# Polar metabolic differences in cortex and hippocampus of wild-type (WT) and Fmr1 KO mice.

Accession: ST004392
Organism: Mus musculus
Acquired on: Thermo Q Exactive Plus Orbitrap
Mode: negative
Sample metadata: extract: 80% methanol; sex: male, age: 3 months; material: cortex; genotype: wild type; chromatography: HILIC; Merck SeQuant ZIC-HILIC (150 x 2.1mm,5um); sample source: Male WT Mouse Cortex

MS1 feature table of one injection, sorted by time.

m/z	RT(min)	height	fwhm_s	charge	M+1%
166.038	8.10	3.8e5	11	-	-
130.050	8.10	2.4e5	6	-	-
86.514	8.10	1.9e5	25	-	-
88.012	8.10	1.3e5	8	-	-
644.268	8.10	7.6e4	13	-	-
919.206	8.10	7.2e4	13	-	-
141.091	8.10	6.1e4	174	-	-
97.149	8.10	5.3e4	24	-	-
235.170	8.10	5.0e4	20	-	-
113.023	8.10	5.0e4	8	-	-
334.324	8.10	4.1e4	6	-	-
227.051	8.10	3.8e4	21	-	-
228.009	8.10	2.2e5	31	-	-
346.259	8.10	8.5e4	7	-	-
264.074	8.10	5.0e4	11	-	-
426.021	8.10	3.7e4	6	-	-
88.036	8.12	4.2e5	7	-	-
128.034	8.12	4.2e5	17	-	-
297.108	8.12	1.3e5	6	-	-
192.990	8.12	1.1e5	25	-	-
865.299	8.12	1.0e5	13	-	-
188.020	8.12	9.5e4	13	-	-
239.067	8.12	4.4e4	16	-	-
556.209	8.12	3.7e4	8	-	-
559.247	8.12	7.3e4	8	-	-
365.052	8.12	5.4e4	7	-	-
500.111	8.12	4.6e4	18	-	-
147.029	8.14	3.9e5	11	-	-
144.001	8.14	2.4e5	25	-	-
112.987	8.14	2.4e5	36	-	-
690.317	8.14	6.4e4	7	-	-
159.102	8.14	4.8e4	8	-	-
346.126	8.15	1.4e5	14	-	-
345.989	8.15	1.3e5	7	-	-
609.198	8.15	1.2e5	12	1	27
408.012	8.15	5.0e4	28	-	-
106.040	8.17	3.3e5	7	-	-
131.058	8.17	2.5e5	16	-	-
190.035	8.17	2.3e5	54	-	-
346.015	8.17	9.8e4	15	-	-
518.235	8.17	9.6e4	10	-	-
649.304	8.17	1.5e5	9	1	29
696.127	8.17	4.4e4	23	-	-
299.079	8.17	4.2e4	7	-	-
152.043	8.19	2.7e5	17	-	-
89.036	8.19	2.4e5	17	-	-
124.987	8.19	2.2e5	23	-	-
97.027	8.19	1.9e5	16	-	-
558.065	8.19	1.9e5	13	1	17
654.341	8.19	1.6e5	9	1	39
341.150	8.19	8.5e4	14	-	-
414.171	8.19	5.9e4	13	-	-
170.041	8.19	5.5e4	13	-	-
135.050	8.19	5.3e4	6	-	-
96.019	8.19	4.7e4	8	-	-
228.987	8.19	4.0e4	7	-	-
346.090	8.20	1.3e5	25	-	-
346.097	8.20	9.8e4	23	-	-
392.201	8.21	2.5e5	10	1	16
284.089	8.21	1.6e5	19	-	-
523.271	8.21	1.5e5	10	1	24
542.059	8.21	1.4e5	30	-	-
132.065	8.21	1.1e5	14	-	-
924.242	8.21	1.1e5	14	-	-
358.416	8.21	5.8e4	13	-	-
267.233	8.21	5.1e4	24	-	-
168.017	8.21	4.7e4	13	-	-
175.115	8.21	4.7e4	7	-	-
185.117	8.21	4.7e4	6	-	-
435.173	8.21	4.1e4	16	-	-
346.009	8.22	1.0e5	5	-	-
402.165	8.24	4.1e5	10	1	15
206.030	8.24	3.3e5	86	-	-
499.108	8.24	2.9e5	17	-	-
130.056	8.24	1.5e5	14	-	-
739.265	8.24	1.2e5	11	-	-
299.088	8.24	9.7e4	10	-	-
130.057	8.24	8.3e4	6	-	-
213.186	8.24	6.0e4	8	-	-
206.162	8.24	5.1e4	7	-	-
231.098	8.24	4.1e5	20	1	10
275.089	8.24	1.1e5	13	-	-
430.148	8.24	4.1e4	8	-	-
304.079	8.26	1.3e5	13	-	-
187.108	8.26	1.0e5	21	-	-
73.568	8.26	7.3e4	13	-	-
203.075	8.26	6.9e4	21	-	-
385.146	8.26	6.8e4	8	-	-
407.201	8.26	6.6e4	8	-	-
138.019	8.26	5.7e4	20	-	-
270.216	8.26	5.2e4	14	-	-
538.271	8.26	4.5e4	10	-	-
265.148	8.26	4.2e4	20	-	-
276.131	8.27	1.4e5	8	-	-
257.078	8.29	4.0e5	9	-	-
337.089	8.29	3.6e5	7	-	-
145.042	8.29	1.7e5	8	-	-
378.105	8.29	1.5e5	10	-	-
215.114	8.29	1.4e5	17	-	-
145.117	8.29	1.3e5	4	-	-
